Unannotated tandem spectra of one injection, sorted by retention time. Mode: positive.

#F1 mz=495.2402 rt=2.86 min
strong (>30%): 495.2394
medium (5-30%): 437.2391 493.2292 438.2436 165.0716 259.1065
weak (<5%): 137.0624 281.1386 209.0810 263.1047 183.0770 435.2084 163.0750 223.0798 207.1105 439.2417 259.0577 219.1117 435.1210 351.1446 278.1064 254.0868 493.1205 123.1156 291.1230 301.0264 279.1336 241.9463

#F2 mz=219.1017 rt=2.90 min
strong (>30%): 219.0993
medium (5-30%): 175.0729 189.0936 174.0660 201.0870
weak (<5%): 163.0787 131.0821 160.0547 91.0522 190.0650 190.0942 171.0700 186.0609 142.0733 155.1081 191.1065

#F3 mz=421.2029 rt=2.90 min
strong (>30%): 421.2044 249.1096
medium (5-30%): 149.0291 419.1855 277.1012 322.0950 419.1430 308.1955 250.1122 383.1301 231.0906 189.0916 292.8784 209.0952
weak (<5%): 265.1358 205.1534 235.0922 330.1027 401.1502 283.1451 267.1290 296.0279

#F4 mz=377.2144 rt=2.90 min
strong (>30%): 377.2169
medium (5-30%): 325.0949 127.0772 167.0306 307.1853 303.1313 219.1080 259.1542 274.8903 183.1120 247.0758 331.2133 341.1304 189.0418 319.0764
weak (<5%): 213.0372 253.0853 222.0106 83.0158 196.9135 210.9286

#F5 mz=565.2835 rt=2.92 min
strong (>30%): 565.2842
medium (5-30%): 563.1384 323.1494 547.3273 563.2233 291.1263 419.1654 209.0849 294.1403 321.1330 343.1336
weak (<5%): 210.0795 325.0828 546.3080 133.0829 181.0496 267.1221 295.0685 173.0583 239.1432 307.1068 382.0501 431.1325 487.2033 393.0573 265.1218 247.0639 344.1228

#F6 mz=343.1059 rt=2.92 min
strong (>30%): 181.0482
medium (5-30%): 109.0635 279.1024 164.9297 199.0577 325.0939 325.3219 321.1217 297.1671 86.1000 171.0625 200.0610 211.0615 219.1006 341.1917 182.0487 291.0975 179.1069 181.1220 332.2114 325.2011 173.9991 185.0932 181.0119 183.0303
weak (<5%): 291.0454

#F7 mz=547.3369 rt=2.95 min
strong (>30%): 547.3330 133.0863 89.0594
medium (5-30%): 545.2034 441.2434 184.1175 346.0919 385.0527 433.9497 352.1384 207.0589 309.1929 544.2956 295.1477 305.1023 415.2483 281.1946 369.1365 177.1103 532.2144 389.1825 464.1646 283.1730 472.0569 503.2800 515.1815 475.3201 284.1475

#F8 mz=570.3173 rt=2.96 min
strong (>30%): 570.3185 249.1116
medium (5-30%): 267.1246 268.1206 219.1047 251.1232 339.0892 165.0680 250.1093 268.1645 365.0917 337.1554 357.1208 326.1444 331.9774 233.1237 225.1146 389.1335 255.0933 283.1635 479.1130 231.1023 261.0528 507.2070 228.1299
weak (<5%): 437.1859 265.1358 273.0794

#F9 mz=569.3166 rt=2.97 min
strong (>30%): 569.3151
medium (5-30%): 249.1131 267.1238 250.1169
weak (<5%): 251.1224 268.1274 339.1450 207.1307 275.1027 233.1152 181.0484 257.0729 325.0917 234.0705 239.0453 346.1214 281.1312 381.1508 284.0350 291.1166 164.0643 177.1168 294.0943 323.1741 182.0937 382.1611 219.1147 353.0655

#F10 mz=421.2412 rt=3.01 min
strong (>30%): 421.2392 249.1096
medium (5-30%): 194.0648 419.2298 234.0939 189.0426 307.1879 359.1008 361.1675 325.1640 261.1320 362.1913 227.0946 405.1807 205.0805 237.0388 242.0636 187.0762 337.1172 419.1399 405.0849
weak (<5%): 346.1479 237.1069 344.9413 387.1790 230.1329

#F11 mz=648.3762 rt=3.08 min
strong (>30%): 648.3774 133.0839
medium (5-30%): 134.0911 181.0519 631.3580 155.0710 343.0871 616.2358 347.1219 365.2007 323.1492 325.0917 267.1588 305.1747 541.3207 363.1301 367.2235 387.1394 113.0594 401.1017 419.2181 173.0815 151.0307 175.1004 227.0571 303.0784 346.1486 355.1005

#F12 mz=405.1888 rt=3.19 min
strong (>30%): 167.0709 387.1802 405.1897 163.0728 355.1565 193.0872 388.1816
medium (5-30%): 168.0708 333.1857 249.1090 86.0982 213.1617 295.1211 179.0705 275.0578 323.1282 177.1011 231.1069 390.1485 97.0602 212.0972 157.0591 337.1202 161.0524 165.0568 259.1604 275.0861 339.1574

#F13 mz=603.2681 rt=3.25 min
strong (>30%): 415.1633 263.0819
medium (5-30%): 416.1669 245.0703 227.0594 417.1739 434.1770 433.1773
weak (<5%): 331.1202 415.1162

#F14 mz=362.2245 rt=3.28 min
strong (>30%): 133.0896 162.0687 89.0567 362.2240 327.2002 179.0748 204.0928 209.0491 137.0526
medium (5-30%): 261.0356 250.1101 167.0690 307.1935 311.2079 179.0298 299.1525 345.1504 123.1146 195.0993 205.0853 344.1278 345.1901 143.0710 163.0735 337.1584 265.1611 343.1176 265.1360

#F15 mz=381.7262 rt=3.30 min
strong (>30%): 177.1154 133.0889 89.0600 239.1502
medium (5-30%): 175.0944 380.1782 379.1647 283.1712 248.1441 365.1940 193.0922 165.0247 216.8869 373.7309 373.2179 345.1509 251.0877 235.0987 177.0838 210.1134 204.0765 247.0882 189.0412 199.0564 253.0776 191.1264 373.7143 116.0720

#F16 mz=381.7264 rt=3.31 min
strong (>30%): 133.0847 89.0604
medium (5-30%): 177.1140 183.1027 221.1398 365.1505 189.0348 373.7180 193.1408 232.1380 211.1125 158.0793 202.1890 345.1542 196.0861 328.2025 331.1488 343.1171 353.9454 163.0541 243.0823 131.0732 354.2382 373.2165 364.1945 179.1061 220.0835 303.1079

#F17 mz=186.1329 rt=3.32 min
strong (>30%): 186.1292 163.1187
medium (5-30%): 99.0781 145.1093 127.0885 150.9928 170.1101 145.0626

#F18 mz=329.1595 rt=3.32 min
strong (>30%): 329.1619
medium (5-30%): 106.0714 98.9728 171.1182 312.9529 271.1485 327.1225 183.1368 235.0945 199.0698 257.1694 160.1403 291.1159 161.0642 289.0585 133.0891 292.1933 303.1635 237.0371 286.2738 207.0738 250.2677 313.1723 236.1388 167.0780

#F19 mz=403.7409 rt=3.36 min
strong (>30%): 133.0860 177.1103
medium (5-30%): 89.0615 221.1342 234.0759 251.0779 175.0907 385.2685 90.0635 181.0374 144.0734 256.1292 328.1732 350.2431 188.1032 313.1706 195.1209 349.1786 163.1098 244.1318 365.1504 175.0712 182.0479 186.0869 303.1319 401.1412 211.0387 314.1142

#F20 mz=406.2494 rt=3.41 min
strong (>30%): 133.0841 177.1124 89.0587
medium (5-30%): 221.1374 167.0717 406.2456 207.0580 205.0818 363.1811 309.1915 91.0673 219.1212 135.0906 329.2142 331.0344 327.1643 239.1188 231.1278 283.1796 404.1938 181.0492 187.0790 131.0737 178.1209 247.1010 327.2026 280.9698 179.0157

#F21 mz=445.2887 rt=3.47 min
strong (>30%): 177.1124 427.2840 133.0853 283.1777
medium (5-30%): 443.1642 117.0922 147.0745 183.1016 261.0660 428.2919 307.1003 443.2328 443.2815 89.0581 276.1565 175.0332 95.0702 188.1031 199.0903 243.1333 87.0409 205.1518 265.1644 439.2620 163.0939 178.1223 391.2451 285.1380

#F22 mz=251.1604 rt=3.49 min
strong (>30%): 251.1610
medium (5-30%): 222.1192 175.1326 155.0016 135.1024 157.1005 117.0920 193.1231 249.0377
weak (<5%): 233.1083

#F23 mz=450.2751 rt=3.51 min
strong (>30%): 133.0858 177.1124
medium (5-30%): 221.1406 89.0589 175.0961 327.2035 199.1232 450.2693 102.0698 283.1759 131.0683 239.1484
weak (<5%): 159.1007 134.0877 243.1507

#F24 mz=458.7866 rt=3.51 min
strong (>30%): 133.0861 177.1133 89.0590
medium (5-30%): 117.0910 239.1467 87.0457 221.1378 283.1744 306.1403 195.1218 353.2186 178.1169 415.2548 309.2032 457.2117 265.1608 90.0621 111.0487 189.1257 131.0679 146.0977 365.1035 148.0776 254.1432 301.0913 199.0918 457.1689 430.2549

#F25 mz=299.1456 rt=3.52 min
strong (>30%): 299.1461
medium (5-30%): 283.1504 205.1199 265.1421 281.1425 183.1037 167.1058 195.1439 241.1482 297.1714 153.0501 210.1009 223.1338 254.1367 277.8014
weak (<5%): 107.0871 199.1051 246.0262 149.0937 193.0836 257.2527 275.2459 195.0836 137.0457 282.1735 210.1517 263.1227 179.1066

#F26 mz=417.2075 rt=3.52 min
strong (>30%): 417.2067
medium (5-30%): 378.1803 191.0760 181.0444 333.1344 204.0690 203.0703 332.2194 208.0963 165.0849 331.0988 415.2309 356.1766 222.1364 243.0478 380.2644 261.0804 205.1267 219.1030 335.0869 357.1766 231.1018 239.1261 313.0938 241.9236 173.0458 126.0964 412.0596

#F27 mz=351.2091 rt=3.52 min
strong (>30%): 351.2137
medium (5-30%): 235.0922 349.2062 183.1309 165.0550 289.1352 233.1701 173.0481 333.1588 140.0660 321.1248 291.0459 345.1465 293.1689 331.1487 274.1428 349.1597 205.0096 234.0203 251.1227 183.0997 333.2068 334.2148 165.0861
weak (<5%): 274.1678 287.1176 191.9751

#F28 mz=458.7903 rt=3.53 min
strong (>30%): 133.0839 457.1475 89.0578 327.1975 177.1168 283.1779 166.0876 265.1665 131.0683 457.2530 232.0680 440.2498 221.1422 235.0942
medium (5-30%): 219.0595 168.1045 445.1502 181.0495 182.0849 199.1218 200.0963 239.1593 251.0984 441.2628 102.9989 229.0513 303.1245 165.0908

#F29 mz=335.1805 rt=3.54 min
strong (>30%): 335.1850
medium (5-30%): 233.0682 333.1539 233.0890 163.1113 207.0584 240.9794 89.0578 123.0421 315.1624 214.9892 333.2144 255.1046 281.1680 182.0485 221.1573 235.1044 330.0912 197.0908 303.1551 205.1197 257.0221 298.2094 299.1502 196.0813
weak (<5%): 317.1474

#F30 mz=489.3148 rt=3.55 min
strong (>30%): 89.0594 133.0884 221.1397 177.1096
medium (5-30%): 150.0650 263.1422 240.1502 371.2284 472.3124 161.0994 145.0483 181.0492 243.1471 480.7998 179.1161 434.2250 446.1342 283.1694 233.1744 90.0643 217.1108 277.0937 357.1186 393.2000 134.0891 331.2112 387.0208 232.0559

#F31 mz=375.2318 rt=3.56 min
strong (>30%): 375.2320
medium (5-30%): 231.1235 251.0728 261.1066 189.0947 133.0810 99.0310 271.0551 248.1038 194.0702 233.0801 215.1490 355.1756 255.0974 199.0696 373.1740 239.1492 272.0527 220.1008 273.1531 331.2178 369.2042
weak (<5%): 342.1926 359.1815 323.0809 371.2100 263.1594

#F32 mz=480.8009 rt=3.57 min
strong (>30%): 177.1120 133.0850 89.0590 327.1990
medium (5-30%): 479.2463 221.1380 239.1477 117.0911 131.0712 178.1118 103.0373 397.2399 147.1036 441.2594 395.0042 200.0387 222.1425 265.1175 109.0625 198.0880 245.1078 478.1632 366.0865 155.0941 278.0848 224.0885 283.0981 254.1392

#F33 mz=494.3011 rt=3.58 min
strong (>30%): 133.0855 177.1119 89.0584
medium (5-30%): 221.1371 397.2454 178.1166 102.0631 371.2318 87.0415 239.1526 327.1946 415.2534 179.1148 253.0664 465.1703 205.1208 175.0947 309.1905 97.0664 115.0781 307.1845 354.2168 441.2611 188.1039 190.0543 352.1577 488.2806 492.2812

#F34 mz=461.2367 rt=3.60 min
strong (>30%): 461.2343
medium (5-30%): 369.2156 251.1538 220.0164 289.1219 315.0873 389.2328 256.1483 267.1632 179.1018 93.0699 295.1254 358.9327 134.9622 195.1061 349.1548 137.0564 159.1015 190.0972 203.0979 311.1151 301.0943 307.1567 391.2411 276.1152 307.1163 459.2236 386.2562

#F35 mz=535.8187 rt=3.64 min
strong (>30%): 177.1129 133.0856 89.0590
medium (5-30%): 178.1117 181.0528 265.1651 210.1195 527.8150 199.0918 240.1153 393.2151 137.0700 175.1006 533.4055 533.3665 117.0959 349.1712 442.1153 535.8253 267.0621 333.1348 135.0907 267.1571 381.7980 440.2571 282.0942 322.0894 516.3594

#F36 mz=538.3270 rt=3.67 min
strong (>30%): 177.1110 133.0858 221.1393
medium (5-30%): 131.0732 178.1158 239.1443 87.0432 222.1442 89.0616 219.1228 309.2001 102.0695 134.0890 536.2799 90.0637 223.1372 283.1820 351.1881 535.2814 123.0520 199.1231 349.1685 307.1768 209.1378 339.1137 189.0946 371.2159 175.0968

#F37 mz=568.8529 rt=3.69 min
strong (>30%): 133.0863 177.1112 89.0617
medium (5-30%): 283.1755 239.1497 243.1514 232.1315 397.2437 265.1554 219.1169 134.0912 178.1157 102.0678 135.0901 108.0984 195.1243 216.1375 305.1623 247.1442 416.2648 240.1501 373.2404 254.1405 308.1818 565.7833 143.1039 137.0544 349.1890

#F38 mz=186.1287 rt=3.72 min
strong (>30%): 163.1172 186.1305 127.0949
medium (5-30%): 181.1223 145.0992 174.9810 164.1167 167.0956 117.0728 107.0522 170.0644 163.0843

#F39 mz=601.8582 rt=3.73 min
strong (>30%): 133.0855 177.1126 89.0585 601.8607
medium (5-30%): 221.1362 590.8578 593.3505 593.8535 599.8835 134.0911 309.1905 599.3786 102.0683 320.1785 331.1761 168.1160 591.8593 222.1421 166.0937 327.2100 169.1113 192.0873 209.0782 591.3676 595.3198 283.1805 296.1945 284.1773

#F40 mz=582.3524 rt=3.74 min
strong (>30%): 177.1114 133.0859 89.0594
medium (5-30%): 327.2031 221.1389 397.2538 243.1523 134.0846 199.1215 353.2266 176.0948 441.2687 266.1659 265.1384 579.3182 239.1499 220.1283 303.0874 219.1215 328.2017 284.1841 415.2505 157.0852 265.1579 310.0104 316.0892 124.0836 184.0977

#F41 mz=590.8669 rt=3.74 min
strong (>30%): 133.0859 177.1136 89.0580
medium (5-30%): 221.1367 175.0991 283.1765 188.1028 377.2266 239.1487 265.1574 310.1952 349.1913 101.0585 135.1043 222.1311 582.3605 434.1503 419.2239 194.1330 195.1042 193.0517 230.1528 408.2354 544.2968 207.0968 152.1312 300.1938 583.3510

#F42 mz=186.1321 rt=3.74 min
strong (>30%): 163.1149 186.1304
medium (5-30%): 181.1242 176.0917 97.0988 125.0963 139.1167 127.0906 95.0152 163.0036
weak (<5%): 160.0071 119.9495 144.9656 145.1055 167.0162 158.1402

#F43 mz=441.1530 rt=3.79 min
strong (>30%): 441.1494
medium (5-30%): 439.2595 203.0204 86.0973 190.0026 100.0875 133.0862 438.2078 109.0642 294.1911 281.1545 134.0750 213.1133 240.1076 165.1280 149.1353 323.1175 123.0438 191.1237 235.1668 173.1327 211.0924 402.2400 195.0642 266.1766 247.0927 337.0885 406.2752

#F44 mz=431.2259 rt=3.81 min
strong (>30%): 431.2227 133.0856 177.1107 89.0616
medium (5-30%): 239.1478 221.1427 165.1267 107.0724 201.1516 277.0900 245.1553 175.1000 186.1440 287.0291 321.1182 415.2533 393.2222 254.1395 146.0901 90.0681 415.1874 161.1170 190.0486 159.0805 279.0271 217.1604 397.2496 275.1141

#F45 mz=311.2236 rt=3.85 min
strong (>30%): 293.2109 275.1976 99.0848 293.1735 211.1705
medium (5-30%): 156.1160 117.0969 241.1666 259.1640 183.1198 135.1156 210.1512 99.0457 241.0800 276.2153 212.1689 247.1071 127.0729 277.1427 157.1141 155.1098 288.1139 189.1246 260.1676 215.0876 294.2204 309.1219 263.9540

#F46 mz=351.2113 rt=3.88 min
strong (>30%): 351.2137
medium (5-30%): 349.1977 275.1305 349.1576 245.0591 101.0578 251.1614
weak (<5%): 259.0824 108.0533 248.0751 333.2068 178.1371 195.1312 235.0943 288.1237 267.8812 102.9935 206.0429

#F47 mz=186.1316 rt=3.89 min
strong (>30%): 163.1131 181.1257 186.1303
medium (5-30%): 127.0939 99.0629 134.0175 169.1217 118.0758 167.1056

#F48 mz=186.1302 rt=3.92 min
strong (>30%): 163.1139 186.1284
medium (5-30%): 181.1230 145.1042 97.1018 136.9504 164.1124 123.0735
weak (<5%): 121.0992 168.2034

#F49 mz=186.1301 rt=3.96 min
strong (>30%): 163.1131 186.1308 181.1254
medium (5-30%): 164.1206 159.0074 96.0139 127.0964 97.9894 95.0130 139.0779 93.0353 140.0665 182.1270

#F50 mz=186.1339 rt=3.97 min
strong (>30%): 163.1152 186.1301 181.1224
medium (5-30%): 127.0933 145.1060 163.9386 139.1139 105.0486 121.0684 165.1167
weak (<5%): 125.9870 181.9501 93.0346 99.0620 177.0125 182.1233 162.8349

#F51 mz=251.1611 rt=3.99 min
strong (>30%): 251.1607
medium (5-30%): 230.1180 124.0411 136.0639 233.1526 155.1067 207.0007 225.0499 215.1386 187.1418 120.0814 108.8847 233.0426
weak (<5%): 219.8407 109.0608

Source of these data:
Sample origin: Homo sapiens
MS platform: maXis
Study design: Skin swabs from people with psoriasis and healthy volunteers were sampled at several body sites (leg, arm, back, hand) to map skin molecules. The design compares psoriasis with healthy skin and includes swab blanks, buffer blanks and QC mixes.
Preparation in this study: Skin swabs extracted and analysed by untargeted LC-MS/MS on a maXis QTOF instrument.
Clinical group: psoriasis
Material: skin swab
Data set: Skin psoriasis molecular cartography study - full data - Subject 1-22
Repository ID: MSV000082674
